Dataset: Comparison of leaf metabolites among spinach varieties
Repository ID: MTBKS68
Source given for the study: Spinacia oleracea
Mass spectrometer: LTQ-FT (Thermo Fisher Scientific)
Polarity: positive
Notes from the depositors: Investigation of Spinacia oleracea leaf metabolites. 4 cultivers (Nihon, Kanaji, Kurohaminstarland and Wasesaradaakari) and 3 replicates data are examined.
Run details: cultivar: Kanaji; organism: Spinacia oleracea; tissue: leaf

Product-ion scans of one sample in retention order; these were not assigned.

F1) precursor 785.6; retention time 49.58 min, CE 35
502.4[100],504.4[83],503.4[58],
520.2[44],523.5[36],654.3[24],
485.5[21],505.6[21],522.4[21],
521.4[18],643.5[14],601.5[13],
644.4[13],469.2[13],518.8[11],
739.7[10],364.7[8],756.8[7],
398.1[6]

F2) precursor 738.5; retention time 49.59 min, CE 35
597.4[100]

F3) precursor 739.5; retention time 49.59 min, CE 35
598.4[100],597.4[44]

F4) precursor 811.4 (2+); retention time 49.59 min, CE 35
736.8[100],680.3[59],737.5[33],
681.0[23],1165.5[20],788.3[17],
722.8[17],666.3[16],1222.6[10],
793.7[10],1164.6[10],789.0[10],
1066.5[9],667.0[7],1065.5[6],
1166.7[5],723.4[4],995.5[4],
728.5[4]

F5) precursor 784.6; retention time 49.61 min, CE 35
504.2[100],520.2[71],601.4[47],
502.5[42],642.8[35],522.4[30],
625.7[26],643.6[16],445.4[13],
654.3[12]

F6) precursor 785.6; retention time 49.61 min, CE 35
504.3[100],502.3[70],520.4[43],
523.0[41],463.2[39],523.7[35],
503.2[22],602.5[17],467.2[16],
739.7[16],505.3[14],447.1[13],
601.5[12],521.3[12],335.1[10],
497.2[7],478.7[6],644.8[4]

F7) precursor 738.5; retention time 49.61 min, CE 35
597.4[100]

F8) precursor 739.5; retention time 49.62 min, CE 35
598.5[100],597.6[18]

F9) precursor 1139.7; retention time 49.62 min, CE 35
1081.5[100],1121.5[40],1010.5[4]

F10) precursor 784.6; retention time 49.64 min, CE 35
504.3[100],502.5[96],520.4[74],
522.3[32],601.6[18],691.7[17],
444.7[15]

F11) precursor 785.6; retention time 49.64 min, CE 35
644.2[100],504.2[94],502.3[77],
520.0[71],496.9[46],505.1[45],
521.3[37],522.4[28],507.4[26],
503.2[25],602.4[24],646.1[23],
307.4[21],458.6[19],476.4[18],
469.3[18],767.5[18],631.6[17],
763.6[13],654.4[11],491.2[11],
601.5[10],448.5[10],397.4[9],
527.6[9],624.2[9],553.4[9],
615.1[8],331.5[7],558.3[7],
523.3[6],443.1[6],505.8[5],
609.4[4]

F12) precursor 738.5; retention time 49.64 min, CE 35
597.4[100]

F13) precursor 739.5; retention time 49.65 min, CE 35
598.4[100],597.3[29]

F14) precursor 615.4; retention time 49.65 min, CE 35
597.3[100],429.3[27],557.5[13],
285.2[5],389.1[5],411.5[5],
237.3[5],598.2[4]

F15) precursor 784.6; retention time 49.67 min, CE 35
502.3[100],504.5[68],520.3[52],
522.4[50],643.6[36],313.5[18],
723.2[13],234.3[13],601.7[9]

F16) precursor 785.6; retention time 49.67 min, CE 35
504.4[100],505.4[54],520.4[42],
522.5[34],490.9[29],535.4[24],
502.4[24],503.4[24],289.0[17],
521.2[16],412.5[9],523.5[8],
377.0[7],359.0[4]

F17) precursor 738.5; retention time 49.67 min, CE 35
597.4[100]

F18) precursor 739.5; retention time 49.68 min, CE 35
598.4[100],597.4[27]

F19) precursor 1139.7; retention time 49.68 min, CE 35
1081.6[100],1121.6[38],1010.6[5]

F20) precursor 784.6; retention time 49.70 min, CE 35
502.2[100],643.0[60],504.2[57],
520.2[36],341.9[30],504.8[28],
453.2[22],673.6[13],371.1[10],
369.3[9],522.0[7]

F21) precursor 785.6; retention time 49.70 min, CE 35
504.4[100],502.2[69],523.4[32],
521.8[30],505.1[29],522.5[27],
520.4[27],503.6[22],601.6[19],
643.4[16],645.1[16],535.2[12],
561.5[12],686.8[10],290.3[8],
289.4[8],507.4[8],739.8[7],
317.4[6],433.3[5],525.3[4],
444.5[4]

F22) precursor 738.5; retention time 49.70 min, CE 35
597.4[100]

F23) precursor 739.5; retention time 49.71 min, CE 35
598.4[100],597.5[28]

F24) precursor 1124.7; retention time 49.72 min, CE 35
1066.7[100],1066.1[46],1106.6[33],
995.5[10],1096.8[4],1038.7[4]

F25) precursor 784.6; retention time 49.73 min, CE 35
502.5[100],504.4[81],643.6[71],
522.3[67],520.0[38],601.5[34],
453.0[16],389.2[10],740.8[10],
724.4[8],598.6[7],768.5[7],
753.0[5],766.1[5]

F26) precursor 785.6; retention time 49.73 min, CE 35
504.3[100],502.4[85],522.3[39],
601.5[31],503.1[29],377.3[27],
485.0[25],520.3[22],519.3[20],
469.1[19],644.5[17],302.9[12],
739.6[10],317.3[9],497.7[7],
523.3[7],390.5[7],339.3[6],
505.1[6],275.2[6],560.8[6],
444.3[5],643.5[5],573.6[5],
307.0[4]

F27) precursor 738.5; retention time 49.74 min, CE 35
597.4[100]

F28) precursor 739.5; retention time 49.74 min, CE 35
598.5[100],597.6[21]

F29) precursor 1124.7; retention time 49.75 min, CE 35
1066.5[100],1106.6[23],995.7[5],
1038.6[4]

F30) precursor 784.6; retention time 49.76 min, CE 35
502.2[100],504.6[99],503.8[58],
520.3[26],522.3[26],601.4[15],
491.5[14],313.5[10],315.7[9],
625.7[8],453.1[8],765.6[7]

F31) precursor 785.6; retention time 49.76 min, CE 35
504.3[100],520.4[85],502.4[75],
522.6[65],503.4[38],601.5[35],
506.0[30],643.3[24],507.4[20],
644.9[19],629.1[16],612.3[15],
525.2[12],454.3[12],730.7[10],
405.2[10],387.3[9],644.1[8],
381.3[8],521.4[8],590.6[7],
523.4[7],725.1[7],728.0[7],
377.1[6],444.3[6],673.1[5],
469.3[4]

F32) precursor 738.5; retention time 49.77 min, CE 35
597.4[100]

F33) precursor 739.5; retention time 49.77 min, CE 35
598.5[100],597.6[19]

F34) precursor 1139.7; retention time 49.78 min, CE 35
1081.5[100],1121.6[42],1010.6[4]

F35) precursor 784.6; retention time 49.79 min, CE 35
504.0[100],522.1[97],504.6[67],
502.4[61],607.9[35],643.5[26],
520.3[10]

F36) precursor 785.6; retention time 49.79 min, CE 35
504.3[100],523.3[43],522.4[43],
601.4[35],520.0[26],505.2[23],
690.5[23],503.3[21],502.2[15],
445.2[14],738.7[13],575.7[10],
455.3[8],739.5[8],723.7[7],
468.9[6],767.5[5],669.5[5],
603.3[4]

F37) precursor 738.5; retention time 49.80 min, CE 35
597.4[100]

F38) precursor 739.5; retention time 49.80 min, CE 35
598.4[100],597.5[18]

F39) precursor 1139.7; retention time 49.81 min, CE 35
1081.6[100],1121.6[35],1010.5[4]

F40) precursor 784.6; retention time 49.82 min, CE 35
504.1[100],502.4[38],520.5[21],
317.4[9],617.2[9],504.7[9],
443.3[6],618.8[6]
